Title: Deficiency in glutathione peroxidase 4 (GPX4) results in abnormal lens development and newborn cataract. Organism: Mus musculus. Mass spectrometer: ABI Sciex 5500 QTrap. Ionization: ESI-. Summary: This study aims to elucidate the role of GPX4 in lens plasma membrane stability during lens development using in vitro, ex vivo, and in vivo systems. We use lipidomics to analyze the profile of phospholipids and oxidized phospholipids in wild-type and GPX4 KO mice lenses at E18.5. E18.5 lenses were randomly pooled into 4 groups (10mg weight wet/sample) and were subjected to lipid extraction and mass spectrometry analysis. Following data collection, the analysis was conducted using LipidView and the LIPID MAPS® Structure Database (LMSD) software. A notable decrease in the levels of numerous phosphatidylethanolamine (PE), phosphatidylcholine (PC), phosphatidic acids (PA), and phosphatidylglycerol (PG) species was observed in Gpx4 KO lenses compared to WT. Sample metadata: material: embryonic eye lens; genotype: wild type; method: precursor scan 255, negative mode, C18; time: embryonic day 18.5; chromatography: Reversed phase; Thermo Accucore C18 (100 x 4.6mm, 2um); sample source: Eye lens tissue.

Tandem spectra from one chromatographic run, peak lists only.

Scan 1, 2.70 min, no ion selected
339.21 999
405.57 555
358.33 500
378.91 444
386.88 333
428.71 166
532.71 166
574.29 166

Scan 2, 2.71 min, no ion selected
362.33 999
378.85 928
402.00 856
427.18 714
689.00 642
338.40 571
324.60 428
418.50 143
496.50 143

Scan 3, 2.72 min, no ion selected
372.00 999
314.89 812
532.13 687
398.80 624
440.43 624
795.00 562
389.00 500
410.00 500
759.40 375
451.00 250
512.20 250
892.00 250

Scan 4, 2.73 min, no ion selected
358.56 999
399.50 666
474.60 500
761.50 500
514.80 416
389.00 250
314.64 208
492.15 208
441.20 166
301.29 125
325.50 83

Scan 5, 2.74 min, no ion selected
339.59 999
368.67 476
322.91 428
388.00 190
302.60 143
516.60 143
345.15 119
419.15 119
428.36 119
381.50 95

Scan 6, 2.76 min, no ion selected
343.17 999
424.00 908
407.14 818
321.40 681
311.80 454
427.71 409
486.00 182
531.71 136
448.50 91

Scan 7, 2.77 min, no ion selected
533.50 999
418.85 523
399.62 476
380.40 380
385.15 238
427.67 238
470.71 143

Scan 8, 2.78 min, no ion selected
358.15 999
451.00 174
399.25 93
540.00 93
426.60 70
384.00 46
554.00 46

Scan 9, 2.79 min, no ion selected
446.77 999
433.00 726
369.33 500
383.25 363
403.78 318
319.00 272
551.36 227

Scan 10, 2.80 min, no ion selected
339.29 999
322.00 954
383.00 954
358.80 681
314.75 454
378.40 272
403.40 272
429.56 272

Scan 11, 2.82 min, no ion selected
532.68 999
430.50 866
404.33 799
376.00 599
399.00 599
301.50 400
389.40 400
600.60 400
320.00 266

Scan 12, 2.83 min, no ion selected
358.71 999
335.00 922
406.75 615
391.40 461
441.40 461
428.71 230

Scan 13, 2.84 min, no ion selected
340.79 999
483.31 622
533.54 524
382.14 491
406.27 295
471.88 229
446.00 147
368.20 131
423.00 65
358.50 33

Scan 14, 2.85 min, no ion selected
443.00 999
301.73 749
397.91 666
360.00 500
344.67 208
401.50 83

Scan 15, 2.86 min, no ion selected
358.87 999
725.14 478
384.33 348
470.00 348
482.75 348
323.80 174
378.80 174

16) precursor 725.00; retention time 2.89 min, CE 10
724.87 999
540.94 536
480.90 448
704.89 366
500.97 309
516.90 300
624.91 291
644.94 291
604.85 276
476.99 272
454.93 233
706.91 227
398.94 224
456.95 224
323.02 221
560.91 221
363.02 215
458.92 215

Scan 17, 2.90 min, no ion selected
403.81 999
359.65 723
449.10 551
508.00 310
342.00 276
428.60 207
383.20 138
339.00 103
322.50 69

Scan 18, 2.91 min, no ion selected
340.38 999
302.14 904
398.79 856
463.75 571
322.43 476
334.60 380
475.15 238
507.50 190

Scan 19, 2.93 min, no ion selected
343.08 999
386.85 579
425.82 559
404.50 320
377.40 240
314.75 200
398.50 200

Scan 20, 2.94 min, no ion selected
398.85 999
343.00 954
358.91 681
423.00 545
362.75 363
407.00 272
418.50 91

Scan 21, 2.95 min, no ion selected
423.00 999
458.00 699
404.25 500
492.75 500
358.20 300
363.85 166
301.20 133
322.20 133

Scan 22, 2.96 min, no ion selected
537.00 999
342.50 619
360.00 571
356.00 380
711.75 380
426.40 285
398.64 238

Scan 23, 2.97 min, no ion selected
533.67 999
402.00 818
358.55 681
320.82 636
446.00 545
387.25 409
491.00 409
414.60 272

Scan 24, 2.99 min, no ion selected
477.00 999
339.33 932
533.60 710
640.36 111
413.71 67
398.50 44
404.50 44

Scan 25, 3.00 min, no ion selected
326.56 999
512.73 999
321.67 777
402.43 555
524.43 555

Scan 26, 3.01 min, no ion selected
359.05 999
302.27 383
379.17 319
384.88 128
438.60 128
511.15 106
398.20 85

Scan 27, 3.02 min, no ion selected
358.10 999
313.55 500
403.40 315
505.57 263
341.29 237
464.00 210
470.00 210
319.33 184
322.89 184
387.24 184
398.40 158
368.00 105
560.50 105

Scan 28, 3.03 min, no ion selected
359.50 999
301.29 937
532.83 812
388.00 749
422.00 687
348.00 500
416.11 437
334.60 375
378.29 187
706.71 187

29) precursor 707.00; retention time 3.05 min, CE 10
522.95 999
706.92 950
341.01 819
414.93 720
501.08 704
394.95 622
482.92 590
606.88 540
368.94 475
478.90 475
352.90 393
626.99 393
354.92 360
546.89 360
686.86 360
498.96 328
438.90 295
457.15 295

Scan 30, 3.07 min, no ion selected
419.00 999
359.10 571
398.50 571
314.68 464
322.43 357
511.27 285
560.50 143
403.00 107
433.50 71

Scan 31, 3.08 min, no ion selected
359.16 999
399.40 726
301.36 454
315.24 318
523.40 272
340.64 227

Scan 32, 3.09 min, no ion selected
358.95 999
405.16 733
398.75 633
567.40 233
494.60 200
315.50 133
526.00 133

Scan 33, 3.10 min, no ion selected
399.00 999
339.38 714
316.43 476
344.00 380
379.25 380
442.00 380
806.24 333
385.36 238
323.71 143

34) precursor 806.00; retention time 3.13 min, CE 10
805.84 999
466.89 587
745.89 512
305.00 387
786.00 375
433.95 362
653.95 350
787.88 350
308.92 312
318.05 300
517.94 300
601.90 275
402.99 237
390.95 225
460.92 225
483.36 225
577.09 225
585.94 225

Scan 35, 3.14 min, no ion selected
339.30 999
501.00 615
470.00 205
358.36 128
484.00 102
302.29 77
418.29 77
466.80 77
509.29 77
438.50 51

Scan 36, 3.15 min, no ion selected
471.67 999
338.15 627
323.29 511
358.95 488
314.75 186
354.00 186
712.60 139
396.67 116
318.50 93
389.29 70
491.29 70

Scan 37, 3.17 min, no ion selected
359.50 999
481.40 500
369.25 333
405.50 83

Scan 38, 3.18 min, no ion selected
403.67 999
358.80 856
399.00 856
468.38 714
444.00 571
457.25 571
320.29 214

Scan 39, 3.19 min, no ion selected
360.30 999
354.00 500
989.14 500
340.70 458
334.00 333
653.75 333
403.75 291

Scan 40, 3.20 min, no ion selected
334.00 999
361.40 833
390.00 666
322.43 555
581.40 333
462.50 222
471.29 166

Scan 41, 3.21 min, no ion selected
358.72 999
428.00 400
449.40 400
340.75 366
318.80 333
531.57 333
574.11 233
402.60 200

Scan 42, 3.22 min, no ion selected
419.14 999
342.82 757
505.25 484
450.00 363
358.68 333
320.00 272
312.00 121

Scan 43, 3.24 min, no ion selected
359.40 999
365.09 599
398.44 433
445.40 400
631.25 333

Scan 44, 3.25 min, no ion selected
358.43 999
323.00 428
301.00 357
364.33 333
378.40 166
386.60 143
452.00 95
398.50 48

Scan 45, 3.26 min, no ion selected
359.16 999
390.43 115
314.20 46
433.29 34
588.29 34

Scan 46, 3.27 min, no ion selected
322.00 999
399.00 705
560.80 588
531.76 411
358.71 353
428.40 353
341.00 235
493.29 176
420.50 118
653.50 118

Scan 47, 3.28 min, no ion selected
359.00 999
362.50 253
342.33 186
305.00 120
324.00 120
532.24 93
499.80 53
513.50 53

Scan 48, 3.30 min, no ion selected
443.21 999
340.50 888
315.11 721
368.00 666
418.56 666
358.64 555
354.00 444
390.76 389
403.50 222

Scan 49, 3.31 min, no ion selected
387.00 999
403.00 908
302.89 575
620.00 545
444.75 454
452.75 454
399.31 424
512.60 212
531.24 212
419.40 182
334.36 151
339.36 151

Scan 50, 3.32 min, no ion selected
359.14 999
464.50 562
373.00 375
405.14 375
418.80 312
398.00 250
480.76 219

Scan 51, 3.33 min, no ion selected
339.50 999
493.00 562
446.75 541
322.50 479
304.25 312
359.57 208
480.75 167
418.71 62

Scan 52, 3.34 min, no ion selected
448.12 999
375.67 394
706.60 158
358.64 131
779.00 105
350.29 79
428.71 79

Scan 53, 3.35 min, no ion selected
357.75 999
449.38 971
321.00 416
364.00 222
372.00 222
402.00 222

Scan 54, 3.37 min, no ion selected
358.71 999
340.86 666
302.82 476
317.00 428
400.00 428
442.00 428
407.29 285

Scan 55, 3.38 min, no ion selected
319.00 999
358.89 721
423.57 555
341.00 500
388.00 444
398.00 444
718.00 444
572.89 389
450.00 222
442.50 111

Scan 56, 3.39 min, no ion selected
484.75 999
400.00 699
370.27 500
358.35 450
402.65 225
302.60 150

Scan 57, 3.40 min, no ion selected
596.43 999
317.80 799
341.44 599
358.64 500
506.50 200

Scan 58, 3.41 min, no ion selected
358.80 999
340.00 549
391.00 200
302.43 183
324.43 166
420.00 133
546.40 100

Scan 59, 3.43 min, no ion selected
358.68 999
314.75 257
402.29 200
339.00 171
418.50 157
777.25 114
318.25 100
572.50 57

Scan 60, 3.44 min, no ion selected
404.93 999
337.50 509
354.67 418
397.14 309
357.88 254
428.27 218
419.00 164
422.60 109
511.29 54

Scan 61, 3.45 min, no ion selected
340.25 999
382.00 599
493.40 150
589.40 150
364.50 100

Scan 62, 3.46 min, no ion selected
320.17 999
362.43 454
338.09 363
301.12 272
444.33 227

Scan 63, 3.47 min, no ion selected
322.43 999
451.00 799
418.00 666
396.00 599
358.29 500
341.00 400
531.50 67
591.50 67

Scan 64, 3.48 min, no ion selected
405.16 999
481.57 999
358.56 590
342.82 454
418.50 454
822.75 454
426.00 363
378.50 182

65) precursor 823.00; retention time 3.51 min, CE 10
822.81 999
618.86 888
390.93 703
421.04 703
342.94 684
562.89 518
722.84 518
546.91 500
494.90 407
534.65 389
757.05 389
802.76 389
326.97 370
408.90 370
380.99 351
682.93 351
718.94 351
744.91 333

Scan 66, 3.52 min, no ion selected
419.32 999
494.50 761
444.00 571
302.50 476
358.60 333
398.67 333
338.80 190

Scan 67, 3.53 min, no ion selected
406.00 999
579.40 400
495.57 333
446.00 300
414.00 266
759.40 200
356.00 133
359.00 100

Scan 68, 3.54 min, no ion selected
358.94 999
397.50 940
302.54 529
372.00 353
405.40 353
419.40 353

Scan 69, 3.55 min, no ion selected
377.00 999
386.67 899
339.46 749
302.00 599
575.50 599
964.00 599
398.00 200
353.71 150
441.29 150
335.50 100

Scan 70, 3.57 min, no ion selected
303.00 999
322.60 749
342.42 666
401.18 416
358.85 208
699.36 208

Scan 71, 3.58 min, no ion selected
358.91 999
378.33 999
419.09 823
362.88 353

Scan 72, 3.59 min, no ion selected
381.86 999
324.39 871
359.00 871
388.75 205
375.75 51

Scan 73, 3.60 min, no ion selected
529.12 999
398.79 782
322.50 695
355.57 434
494.81 434
390.60 261
872.50 87

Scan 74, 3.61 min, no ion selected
324.12 999
385.00 703
358.71 666
379.29 333
462.64 185
